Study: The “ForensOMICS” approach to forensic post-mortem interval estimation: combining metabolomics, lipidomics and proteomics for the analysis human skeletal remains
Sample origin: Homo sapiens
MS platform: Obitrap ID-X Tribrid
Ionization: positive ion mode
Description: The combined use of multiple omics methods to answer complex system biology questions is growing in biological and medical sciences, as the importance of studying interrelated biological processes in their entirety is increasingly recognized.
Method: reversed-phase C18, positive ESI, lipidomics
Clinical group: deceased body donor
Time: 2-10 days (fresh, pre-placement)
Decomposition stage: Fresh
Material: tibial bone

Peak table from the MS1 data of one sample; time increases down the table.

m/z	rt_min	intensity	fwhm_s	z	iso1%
638.9746	13.88	5.6e5	4	-	-
942.8105	13.88	5.4e5	4	-	-
917.8013	13.89	1.9e6	3	-	-
936.8200	13.89	1.7e6	3	-	-
915.7853	13.89	1.3e6	3	-	-
852.7284	13.89	1.2e6	3	-	-
964.7822	13.89	1.1e6	3	-	-
794.7250	13.89	1.1e6	3	-	-
961.8285	13.89	1.1e6	3	-	-
850.7136	13.89	1.1e6	3	-	-
893.8007	13.89	1.1e6	3	-	-
809.6708	13.89	1.0e6	3	-	-
810.6823	13.89	9.1e5	3	-	-
854.7371	13.89	8.1e5	3	-	-
913.7523	13.89	8.0e5	3	-	-
920.8262	13.89	7.9e5	4	-	-
870.7564	13.91	9.7e5	4	1	60
568.4027	13.95	5.9e5	2	-	-
888.8410	13.97	6.6e5	6	1	69
890.7817	14.00	3.1e6	2	1	53
930.7773	14.00	2.8e6	2	1	58
820.7408	14.00	2.6e6	3	1	57
916.7974	14.00	2.5e6	3	1	56
888.7662	14.00	2.2e6	2	1	48
878.7449	14.00	2.2e6	2	-	-
879.7466	14.00	2.1e6	4	-	-
880.7575	14.00	2.1e6	3	-	-
898.7876	14.00	2.1e6	4	1	64
881.7616	14.00	2.0e6	3	1	48
948.7879	14.00	2.0e6	2	1	59
918.8126	14.00	2.0e6	3	1	57
922.7721	14.00	1.9e6	3	1	66
822.7556	14.00	1.9e6	4	1	55
950.8033	14.00	1.8e6	3	1	45
924.7883	14.00	1.8e6	2	1	56
892.7968	14.00	1.5e6	2	1	59
782.6525	14.00	1.5e6	2	-	-
914.7815	14.00	1.5e6	3	1	60
862.7496	14.00	1.3e6	2	1	52
808.6683	14.00	1.2e6	3	1	54
920.7554	14.00	1.2e6	4	1	79
946.7719	14.00	1.1e6	2	1	83
937.7498	14.00	1.1e6	4	-	-
818.7252	14.00	1.1e6	3	1	68
911.7329	14.00	1.0e6	4	-	-
864.7654	14.00	1.0e6	4	1	70
794.7253	14.00	8.8e5	4	-	-
853.7298	14.00	8.7e5	4	-	-
909.7176	14.00	7.6e5	4	-	-
964.7824	14.00	7.6e5	3	-	-
852.7280	14.00	7.5e5	3	-	-
792.7101	14.00	7.4e5	2	-	-
940.7811	14.00	7.3e5	2	-	-
936.7462	14.00	6.3e5	4	-	-
850.7125	14.00	6.0e5	3	-	-
886.7505	14.00	6.0e5	9	-	-
764.6417	14.00	5.8e5	3	-	-
935.7330	14.00	5.5e5	3	-	-
928.7630	14.00	5.3e5	3	-	-
938.7608	14.01	1.3e6	3	1	56
897.7601	14.01	7.3e5	4	-	-
918.7393	14.01	7.3e5	2	1	68
607.4304	14.01	7.1e5	4	-	-
612.4285	14.01	6.7e5	5	-	-
909.6250	14.01	6.6e5	4	-	-
855.7446	14.01	6.5e5	5	1	53
870.7564	14.01	6.0e5	4	-	-
953.7412	14.01	5.3e5	4	-	-
509.7004	14.01	5.3e5	5	-	-
916.7977	14.05	1.9e6	5	1	56
888.7665	14.05	1.3e6	5	-	-
931.7806	14.09	1.2e6	5	-	-
388.2562	14.09	9.5e5	5	-	-
808.6680	14.09	9.1e5	5	-	-
820.6016	14.09	6.7e5	3	-	-
432.2820	14.09	6.7e5	4	-	-
964.7167	14.09	6.6e5	3	-	-
890.8559	14.11	1.4e6	6	1	81
918.8863	14.11	6.5e5	4	1	51
864.8399	14.12	1.7e6	5	-	-
550.4211	14.12	5.4e5	5	-	-
903.8224	14.13	3.7e6	2	-	-
904.7621	14.13	3.0e6	2	1	64
872.7723	14.13	3.0e6	2	1	65
934.8071	14.13	2.9e6	2	1	52
846.7566	14.13	2.9e6	2	1	54
813.6869	14.13	2.3e6	2	1	49
815.7015	14.13	2.3e6	2	1	51
890.7819	14.13	2.0e6	2	1	56
916.7978	14.13	1.7e6	2	1	59
930.7777	14.13	1.7e6	2	1	74
820.7410	14.13	1.7e6	2	1	44
880.7586	14.13	1.6e6	2	1	75
918.8126	14.13	1.5e6	2	1	47
787.6714	14.13	1.5e6	2	1	48
878.7451	14.13	1.5e6	2	-	-
888.7668	14.13	1.4e6	2	1	56
922.7717	14.13	1.4e6	2	-	-
879.7466	14.13	1.4e6	2	-	-
950.8030	14.13	1.4e6	2	1	55
